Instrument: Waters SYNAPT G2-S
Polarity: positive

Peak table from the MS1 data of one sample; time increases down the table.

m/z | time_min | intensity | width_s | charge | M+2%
126.019 | 0.71 | 1.8e2 | 2 | - | -
161.091 | 0.71 | 1.5e2 | 3 | - | -
101.006 | 0.73 | 1.8e2 | 2 | - | -
195.116 | 0.73 | 1.6e2 | 1 | - | -
214.948 | 0.73 | 1.5e2 | 3 | - | -
136.927 | 0.73 | 1.9e2 | 3 | - | -
126.074 | 0.73 | 1.1e2 | 2 | - | -
157.041 | 0.73 | 2.0e2 | 5 | - | -
240.981 | 0.73 | 1.4e2 | 4 | - | -
149.021 | 0.74 | 3.1e2 | 2 | - | -
175.049 | 0.74 | 1.5e2 | 1 | - | -
82.996 | 0.74 | 4.2e2 | 1 | - | -
139.998 | 0.74 | 3.0e2 | 2 | - | -
413.250 | 0.76 | 1.1e2 | 3 | - | -
197.123 | 0.77 | 1.6e2 | 1 | - | -
121.038 | 0.77 | 1.0e2 | 3 | - | -
183.108 | 0.77 | 2.8e2 | 4 | - | -
768.096 | 0.77 | 1.4e2 | 4 | - | -
125.023 | 0.78 | 2.2e2 | 1 | - | -
187.120 | 0.78 | 1.4e2 | 7 | - | -
429.226 | 0.79 | 1.2e2 | 4 | - | -
177.124 | 0.80 | 2.1e2 | 3 | - | -
507.988 | 0.81 | 1.4e2 | 4 | - | -
172.938 | 0.81 | 1.2e2 | 2 | - | -
159.056 | 0.82 | 1.1e2 | 2 | - | -
199.175 | 0.83 | 1.5e2 | 4 | - | -
149.019 | 0.84 | 3.9e2 | 3 | - | -
83.997 | 0.84 | 1.2e2 | 4 | - | -
139.999 | 0.87 | 3.5e2 | 3 | - | -
429.025 | 0.87 | 1.3e2 | 4 | - | -
413.253 | 0.87 | 1.0e2 | 5 | - | -
187.122 | 0.87 | 9.1e1 | 6 | - | -
99.975 | 0.87 | 1.3e2 | 4 | - | -
219.053 | 0.88 | 2.5e2 | 3 | - | -
150.108 | 0.88 | 2.5e2 | 4 | - | -
156.073 | 0.89 | 1.3e2 | 4 | - | -
135.039 | 0.89 | 9.9e1 | 4 | - | -
101.005 | 0.90 | 1.8e2 | 3 | - | -
102.966 | 0.90 | 1.6e2 | 2 | - | -
122.057 | 0.92 | 1.0e2 | 6 | - | -
136.926 | 0.92 | 1.0e2 | 2 | - | -
157.039 | 0.93 | 3.2e2 | 1 | - | -
172.940 | 0.93 | 1.1e2 | 4 | - | -
413.256 | 0.94 | 1.2e2 | 3 | - | -
111.089 | 0.94 | 3.9e2 | 2 | - | -
171.145 | 0.94 | 3.0e2 | 3 | - | -
132.099 | 0.94 | 1.6e2 | 4 | - | -
768.103 | 0.95 | 1.3e2 | 6 | - | -
214.949 | 0.95 | 1.4e2 | 6 | - | -
219.051 | 0.95 | 1.3e2 | 5 | - | -
142.032 | 0.96 | 1.3e2 | 5 | - | -
768.088 | 0.96 | 1.3e2 | 2 | - | -
155.115 | 0.96 | 1.2e2 | 4 | - | -
197.126 | 0.96 | 1.2e2 | 3 | - | -
83.998 | 0.96 | 1.1e2 | 1 | - | -
150.109 | 0.96 | 4.2e2 | 2 | - | -
84.993 | 0.97 | 1.2e2 | 2 | - | -
384.552 | 0.97 | 3.1e2 | 2 | - | -
187.121 | 0.97 | 1.6e2 | 2 | - | -
444.013 | 0.97 | 9.4e1 | 2 | - | -
833.086 | 0.97 | 9.0e1 | 4 | - | -
150.985 | 0.97 | 8.5e1 | 3 | - | -
129.100 | 0.98 | 1.2e2 | 2 | - | -
126.020 | 0.98 | 1.7e2 | 1 | - | -
170.125 | 0.99 | 2.2e2 | 2 | - | -
444.021 | 0.99 | 2.1e2 | 1 | - | -
800.093 | 0.99 | 1.8e2 | 4 | - | -
365.094 | 0.99 | 1.0e2 | 4 | - | -
199.175 | 0.99 | 5.4e1 | 2 | - | -
391.542 | 1.00 | 3.2e2 | 2 | - | -
83.997 | 1.00 | 1.0e2 | 10 | - | -
82.996 | 1.01 | 3.8e2 | 7 | - | -
832.076 | 1.01 | 2.6e2 | 5 | - | -
410.014 | 1.01 | 1.6e2 | 7 | - | -
309.102 | 1.02 | 2.7e2 | 4 | - | -
816.077 | 1.03 | 1.7e2 | 3 | - | -
177.123 | 1.03 | 2.0e2 | 4 | - | -
471.980 | 1.03 | 9.2e1 | 2 | - | -
768.092 | 1.03 | 8.2e1 | 4 | - | -
99.977 | 1.04 | 1.9e2 | 4 | - | -
214.946 | 1.04 | 1.4e2 | 6 | - | -
465.972 | 1.08 | 1.7e2 | 6 | - | -
471.985 | 1.08 | 1.4e2 | 6 | - | -
430.025 | 1.09 | 1.1e2 | 5 | - | -
256.959 | 1.10 | 3.5e2 | 6 | - | -
800.082 | 1.10 | 1.8e2 | 4 | - | -
450.008 | 1.11 | 3.3e2 | 4 | 1 | -
122.056 | 1.11 | 1.3e2 | 8 | - | -
137.062 | 1.11 | 1.0e2 | 6 | - | -
139.047 | 1.12 | 9.9e1 | 2 | - | -
136.927 | 1.12 | 3.4e2 | 3 | - | -
365.094 | 1.12 | 1.6e2 | 2 | - | -
177.122 | 1.12 | 1.3e2 | 2 | - | -
170.092 | 1.12 | 1.0e2 | 6 | - | -
207.035 | 1.13 | 1.1e2 | 2 | - | -
429.023 | 1.14 | 3.4e2 | 2 | - | -
384.551 | 1.14 | 2.4e2 | 2 | - | -
768.099 | 1.15 | 2.3e2 | 2 | - | -
261.119 | 1.15 | 1.6e2 | 2 | - | -
150.109 | 1.16 | 3.0e2 | 3 | - | -
